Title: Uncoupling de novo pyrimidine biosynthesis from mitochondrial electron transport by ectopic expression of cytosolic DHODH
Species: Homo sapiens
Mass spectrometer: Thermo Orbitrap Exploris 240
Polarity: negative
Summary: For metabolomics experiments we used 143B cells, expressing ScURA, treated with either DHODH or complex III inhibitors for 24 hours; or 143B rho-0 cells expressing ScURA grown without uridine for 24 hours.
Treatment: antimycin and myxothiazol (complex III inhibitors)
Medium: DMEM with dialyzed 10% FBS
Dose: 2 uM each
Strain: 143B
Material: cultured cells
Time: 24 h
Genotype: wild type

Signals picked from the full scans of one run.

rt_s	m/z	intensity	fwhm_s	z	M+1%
533	176.936	1.6e8	14	-	-
533	292.923	8.3e7	11	1	1
533	390.900	2.0e7	10	-	-
533	586.854	4.7e6	15	-	-
533	178.940	2.6e6	12	-	-
534	96.970	3.1e8	8	1	0
534	78.959	4.4e7	10	-	-
534	488.877	8.7e6	11	-	-
534	684.831	3.0e6	11	-	-
536	133.014	4.6e6	10	-	-
536	132.946	4.2e6	11	-	-
536	96.972	2.5e6	9	-	-
538	60.993	3.8e8	6	-	-
538	98.967	2.2e6	36	-	-
538	60.993	3.9e8	4	-	-
540	60.993	4.0e8	4	-	-
542	133.014	9.1e6	4	-	-
543	60.993	4.1e8	7	-	-
544	60.993	4.2e8	8	-	-
547	62.997	5.0e6	8	-	-
549	60.993	4.1e8	5	-	-
549	175.036	3.5e6	4	-	-
550	60.993	4.2e8	4	-	-
550	132.030	2.4e6	4	-	-
551	96.970	4.6e7	16	-	-
554	60.993	4.2e8	7	-	-
555	603.965	2.6e6	11	-	-
556	60.993	4.1e8	5	1	0
556	505.988	2.9e7	10	1	10
559	60.993	4.3e8	7	1	0
561	60.993	4.2e8	5	-	-
562	351.079	2.1e6	9	1	12
563	175.036	6.0e7	11	1	5
563	132.030	2.0e7	9	1	4
563	273.013	4.7e6	17	-	-
565	96.970	1.0e7	7	-	-
566	60.993	4.2e8	7	1	1
568	194.947	4.0e6	10	-	-
568	259.022	2.6e6	9	1	10
569	60.993	4.2e8	4	1	1
569	132.030	4.6e6	7	-	-
572	60.993	4.3e8	6	-	-
577	184.986	3.6e6	13	-	-
580	60.993	4.4e8	9	1	2
582	60.993	4.3e8	6	-	-
583	60.993	4.3e8	4	-	-
584	60.993	4.4e8	4	-	-
585	60.993	4.3e8	4	-	-
585	96.970	1.5e7	16	-	-
585	194.947	3.8e6	4	-	-
585	196.895	2.9e6	4	-	-
590	96.970	7.4e6	14	-	-
591	191.020	4.9e6	7	-	-
593	60.993	4.5e8	10	1	0
594	191.020	8.6e6	4	-	-
595	264.942	2.2e6	8	-	-
596	60.993	4.3e8	3	-	-
598	60.993	4.5e8	3	-	-
599	62.997	5.7e6	30	-	-
600	194.927	1.3e7	8	-	-
600	96.960	9.9e6	8	-	-
600	60.992	3.5e6	10	-	-
603	191.020	1.9e7	15	1	8
605	96.970	5.6e6	38	-	-
606	60.993	4.6e8	11	1	2
608	60.993	4.5e8	4	1	0
609	61.997	6.9e6	4	-	-
610	60.993	4.5e8	4	1	0
612	60.993	4.5e8	4	-	-
616	60.993	4.5e8	6	-	-
618	60.993	4.4e8	4	1	1
619	402.055	3.5e6	9	1	14
620	304.079	1.0e7	10	1	12
621	60.993	4.5e8	9	1	1
621	191.020	7.0e6	4	-	-
624	191.020	5.6e6	6	-	-
627	60.993	4.5e8	4	1	0
629	60.993	4.5e8	7	-	-
630	191.020	4.2e6	13	-	-
632	62.997	5.9e6	33	-	-
636	60.993	4.5e8	6	-	-
638	579.027	6.7e6	8	1	16
639	521.983	6.6e6	12	1	14
640	60.993	4.5e8	7	-	-
649	60.993	4.5e8	12	1	0
649	96.970	1.1e7	4	-	-
649	196.895	4.7e6	4	-	-
649	194.947	3.3e6	5	-	-
650	61.997	6.9e6	4	-	-
655	60.993	4.4e8	3	-	-
656	60.993	4.4e8	4	-	-
657	174.957	2.6e6	12	-	-
659	60.993	4.4e8	3	-	-
664	60.993	4.6e8	10	-	-
667	61.996	7.4e6	24	-	-
667	174.957	4.1e6	9	-	-
668	196.895	4.2e6	6	-	-
668	194.946	2.2e6	5	-	-
670	60.993	4.6e8	9	-	-
672	60.993	4.4e8	5	1	1
673	174.957	6.0e6	6	-	-
673	320.062	2.5e6	9	1	9
674	60.993	4.3e8	4	1	1
676	60.993	4.4e8	7	1	1
680	60.992	1.2e7	4	-	-
681	60.993	4.4e8	7	-	-
683	62.997	5.3e6	6	-	-
685	61.997	7.0e6	3	-	-
689	60.993	4.4e8	12	-	-
691	116.929	2.3e6	12	-	-
695	60.993	4.3e8	4	1	2
697	174.957	1.1e7	27	-	-
697	62.997	5.6e6	8	-	-
699	255.233	1.8e7	221	-	-
700	60.993	4.5e8	7	-	-
702	60.993	4.5e8	4	-	-
708	60.993	4.5e8	7	1	0
711	60.993	4.3e8	4	-	-
711	60.993	4.4e8	5	-	-
712	174.957	1.2e7	12	-	-
717	60.993	4.4e8	8	1	1
717	174.957	1.3e7	5	1	1
721	60.993	4.4e8	4	-	-
723	60.993	4.4e8	7	1	0
725	61.997	6.9e6	4	-	-
730	60.993	4.5e8	5	-	-
734	62.997	5.6e6	20	-	-
735	60.993	4.4e8	6	-	-
736	60.993	4.3e8	4	-	-
738	174.957	1.4e7	13	-	-
739	60.993	4.4e8	7	-	-
740	60.993	4.4e8	4	-	-
741	60.993	4.3e8	5	-	-
744	60.993	4.5e8	6	1	2
744	174.957	1.5e7	5	-	-
747	60.993	4.4e8	4	1	2
750	174.957	1.5e7	6	-	-
751	60.993	4.5e8	7	1	0
753	61.997	6.9e6	4	-	-
756	60.993	4.4e8	7	1	2
760	60.993	4.0e6	24	-	-
762	60.993	4.4e8	4	-	-
764	60.993	4.4e8	6	-	-
767	174.957	1.5e7	20	-	-
768	60.993	4.3e8	4	-	-
771	60.993	4.4e8	5	-	-
773	60.993	4.4e8	8	1	0
774	174.957	1.5e7	5	-	-
777	60.993	4.3e8	5	1	0
780	174.957	1.5e7	7	-	-
784	60.993	4.4e8	7	-	-
787	116.929	7.4e6	4	-	-
788	60.993	4.4e8	9	1	1
788	174.957	1.6e7	10	-	-
789	274.882	2.9e6	56	-	-
796	60.993	4.4e8	10	-	-
796	174.957	1.7e7	19	-	-
799	350.920	6.4e6	76	-	-
800	62.997	5.7e6	27	-	-
802	116.929	3.5e6	5	-	-
803	60.993	4.3e8	6	-	-
805	60.993	4.4e8	4	1	2
808	60.993	4.4e8	7	1	2
814	60.993	4.3e8	4	1	2
817	174.957	1.6e7	8	-	-
818	60.993	4.2e8	7	-	-
818	62.997	5.4e6	12	-	-
822	60.993	4.3e8	16	-	-
826	62.997	5.4e6	18	-	-
832	60.993	4.3e8	5	-	-
834	60.993	4.2e8	4	-	-
836	60.993	4.2e8	5	-	-
836	174.957	1.5e7	12	-	-
838	60.993	4.3e8	4	-	-
840	60.993	4.2e8	4	-	-
841	196.939	2.4e6	138	-	-
845	62.997	5.3e6	10	-	-
848	100.986	4.0e6	4	-	-
848	60.993	4.1e8	4	-	-
850	60.993	4.0e8	4	-	-
850	188.939	3.1e6	4	-	-
852	196.939	2.9e6	9	-	-
854	228.932	5.4e7	4	-	-
854	100.986	1.8e7	6	-	-
854	184.968	1.3e7	5	-	-
855	60.993	4.0e8	14	-	-
856	144.975	3.7e6	6	-	-
858	60.994	7.5e6	4	-	-
860	162.960	7.9e7	7	-	-
860	122.968	3.3e7	8	-	-
860	100.986	2.9e7	6	-	-
860	206.950	2.2e7	6	-	-
861	166.957	1.2e7	9	-	-
861	140.978	2.3e7	7	-	-
861	144.975	8.9e6	6	-	-
862	80.012	4.7e6	12	-	-
862	228.929	2.4e6	7	-	-
865	162.960	9.1e7	6	-	-
865	188.939	4.0e7	29	1	3
865	206.950	2.4e7	19	-	-
865	590.815	4.4e6	17	-	-
865	643.797	3.7e6	18	-	-
865	96.988	3.1e6	28	-	-
866	140.978	2.6e7	8	-	-
866	526.828	7.8e6	20	-	-
867	144.975	1.5e7	6	-	-
867	166.957	1.3e7	7	-	-
867	560.316	3.8e6	18	-	-
867	272.922	3.1e6	25	-	-
868	368.884	5.6e6	18	-	-
868	674.797	2.4e6	19	-	-
868	295.405	2.4e6	20	-	-
869	401.369	8.5e6	20	-	-
869	825.728	4.1e6	18	1	38
869	704.106	2.4e6	9	-	-
870	400.867	2.1e8	22	1	5
870	228.932	1.6e8	17	-	-
870	334.896	1.5e8	23	1	4
870	162.960	9.1e7	6	1	2
870	294.904	9.0e7	23	-	-
870	268.924	5.7e7	24	1	3
870	665.779	2.9e7	19	1	10
870	771.743	1.4e7	18	1	14
870	314.900	1.1e7	20	-	-
870	844.720	6.6e6	16	-	-
870	80.012	6.3e6	7	-	-
870	666.280	5.5e6	17	2	51
870	480.853	4.4e6	20	-	-
870	686.276	4.1e6	14	-	-
870	205.966	3.2e6	16	-	-
870	230.936	3.1e6	23	-	-
870	792.240	2.4e6	13	-	-
871	612.796	6.8e7	19	1	8
871	312.914	4.5e7	25	-	-
871	100.986	4.0e7	17	-	-
871	718.761	3.1e7	18	1	11
871	546.824	2.9e7	20	1	6
871	184.968	2.7e7	22	-	-
871	144.975	1.6e7	4	1	3
871	453.850	9.5e6	19	-	-
871	368.383	7.9e6	20	-	-
871	348.387	7.8e6	21	2	57
871	802.740	6.2e6	14	-	-
871	202.953	5.3e6	27	-	-
871	767.412	4.7e6	12	-	-
871	696.779	4.6e6	10	-	-
871	719.262	3.8e6	18	2	88
871	68.089	3.3e6	19	-	-
871	813.734	2.9e6	15	-	-
871	377.901	2.6e6	11	-	-
871	417.894	2.1e6	10	-	-
872	559.814	2.5e7	20	1	8
872	166.957	1.4e7	6	1	4
872	601.805	6.9e6	17	1	10
872	749.761	4.1e6	18	1	15
872	271.938	4.1e6	13	-	-
872	633.294	3.5e6	17	2	53
872	780.762	2.5e6	13	-	-
872	378.885	2.4e6	20	-	-
872	746.756	2.3e6	7	-	-
872	716.789	2.2e6	9	-	-
872	100.002	2.2e6	20	-	-
873	60.993	3.7e8	11	-	-
873	440.860	6.8e7	22	1	6
873	506.832	4.5e7	21	1	7
873	824.725	3.7e7	19	-	-
873	654.788	1.1e7	17	1	13
873	484.850	7.3e6	20	-	-
873	683.439	6.8e6	14	-	-
873	707.770	4.9e6	16	-	-
873	789.404	4.7e6	16	-	-
873	652.789	4.3e6	20	-	-
873	760.752	4.1e6	15	-	-
873	183.984	3.0e6	16	-	-
873	621.815	3.0e6	16	-	-
873	580.312	2.7e6	16	2	78
873	769.770	2.2e6	14	-	-
874	367.881	8.8e7	20	-	-
874	347.885	8.0e7	21	-	-
874	632.792	2.3e7	19	-	-
874	685.774	2.1e7	19	1	12
874	579.810	1.8e7	18	1	12
874	738.756	1.5e7	17	1	13
874	791.738	1.1e7	17	1	12
874	754.082	5.6e6	15	-	-
874	613.298	5.2e6	19	2	104
874	877.707	4.4e6	16	-	-
874	732.091	4.0e6	18	-	-
874	838.056	3.6e6	16	-	-
874	311.930	3.6e6	12	-	-
874	860.047	3.5e6	16	-	-
874	772.245	2.9e6	15	-	-
874	758.753	2.8e6	20	-	-
874	873.377	2.6e6	13	-	-
874	246.942	2.4e6	26	-	-
874	825.227	2.3e6	9	-	-
874	140.978	2.7e7	8	-	-
874	80.012	5.8e6	12	-	-
874	739.258	2.8e6	15	2	69
875	122.968	4.0e7	17	-	-
875	166.957	1.4e7	4	1	4
875	60.009	2.8e6	30	-	-
876	60.993	3.5e8	5	-	-
876	144.975	1.4e7	6	-	-
876	229.935	4.1e6	26	-	-
876	295.907	3.0e6	22	-	-
878	100.986	3.1e7	6	-	-
879	162.960	7.9e7	7	-	-
879	693.761	3.4e6	6	1	17
879	726.748	3.1e6	6	1	20
879	779.730	2.3e6	6	-	-
879	746.742	2.1e6	6	-	-
880	60.993	3.7e8	4	-	-
880	620.783	5.0e6	6	1	15
880	673.766	4.6e6	6	1	16
880	640.779	3.9e6	6	-	-
880	587.797	2.8e6	6	-	-
881	60.993	4.0e8	5	-	-
881	408.854	1.4e7	7	1	10
881	355.872	1.2e7	7	1	9
881	375.868	1.0e7	7	1	7
881	178.934	8.1e6	4	-	-
881	840.699	4.4e6	7	-	-
881	734.734	3.7e6	6	1	17
881	567.801	3.0e6	6	-	-
882	456.834	1.4e7	7	1	4
882	522.806	9.6e6	7	1	6
882	628.770	8.0e6	7	1	9
882	562.799	6.1e6	7	1	6
882	681.752	2.6e6	5	1	17
882	500.824	2.4e6	7	-	-
883	416.841	2.9e7	7	1	3
883	310.878	2.6e7	9	1	3
883	350.869	2.5e7	8	1	4
883	363.859	4.6e6	7	-	-
883	182.931	4.0e6	5	-	-
883	383.855	3.3e6	7	-	-
883	284.898	2.7e6	8	-	-
884	244.906	3.3e7	11	1	3
884	472.808	6.5e6	7	1	5
884	538.780	5.0e6	7	1	5
884	644.744	3.4e6	7	-	-
884	578.772	2.8e6	7	-	-
885	60.993	3.9e8	4	-	-
885	204.913	2.5e7	13	1	2
885	424.828	4.4e6	6	1	24
885	95.986	3.8e6	5	-	-
885	72.970	2.4e6	5	-	-
886	60.993	3.9e8	4	-	-
886	178.934	1.6e7	9	1	2
886	432.815	1.1e7	9	-	-
886	160.949	3.9e6	7	1	5
886	554.754	2.3e6	8	-	-
887	326.852	1.3e7	9	1	4
887	366.843	1.1e7	9	1	5
887	448.789	5.5e6	9	1	4
887	62.997	5.2e6	14	-	-
887	200.942	3.3e6	8	-	-
887	488.782	2.5e6	9	1	8
888	60.993	4.1e8	5	-	-
888	260.880	1.4e7	12	1	3
888	138.942	9.2e6	11	-	-
888	382.817	4.3e6	10	-	-
888	156.952	2.6e6	8	-	-
888	220.887	1.4e7	11	1	3
888	182.931	5.9e6	12	1	3
888	95.986	5.3e6	12	-	-
888	342.825	4.5e6	9	1	6
888	276.854	3.3e6	11	-	-
889	60.993	4.0e8	6	-	-
889	116.960	9.7e6	11	-	-
889	174.957	2.9e6	9	-	-
890	72.970	3.4e6	8	-	-
890	139.976	3.0e6	12	-	-
891	236.861	2.2e6	10	-	-
893	60.993	4.0e8	6	-	-
894	60.993	4.0e8	4	-	-
897	162.960	6.0e6	11	-	-
897	178.934	4.4e6	7	-	-
897	166.957	2.3e6	23	-	-
898	60.993	4.0e8	4	1	0
898	174.957	4.3e6	8	-	-
899	116.960	5.0e6	8	-	-
899	196.939	2.1e6	7	-	-
901	62.997	5.0e6	7	-	-
902	60.993	4.1e8	6	-	-
904	60.993	3.9e8	4	-	-
904	62.997	5.0e6	10	-	-
906	60.993	4.1e8	7	-	-
906	140.978	2.2e6	7	-	-
907	174.957	5.4e6	14	-	-
908	100.986	7.2e6	13	-	-
909	162.960	5.8e6	16	-	-
909	184.968	2.9e6	7	-	-
909	196.939	2.2e6	22	-	-
910	122.968	4.5e6	4	-	-
911	60.993	4.1e8	10	-	-
912	400.867	3.4e6	23	-	-
912	334.896	2.9e6	26	-	-
918	60.993	4.1e8	6	-	-
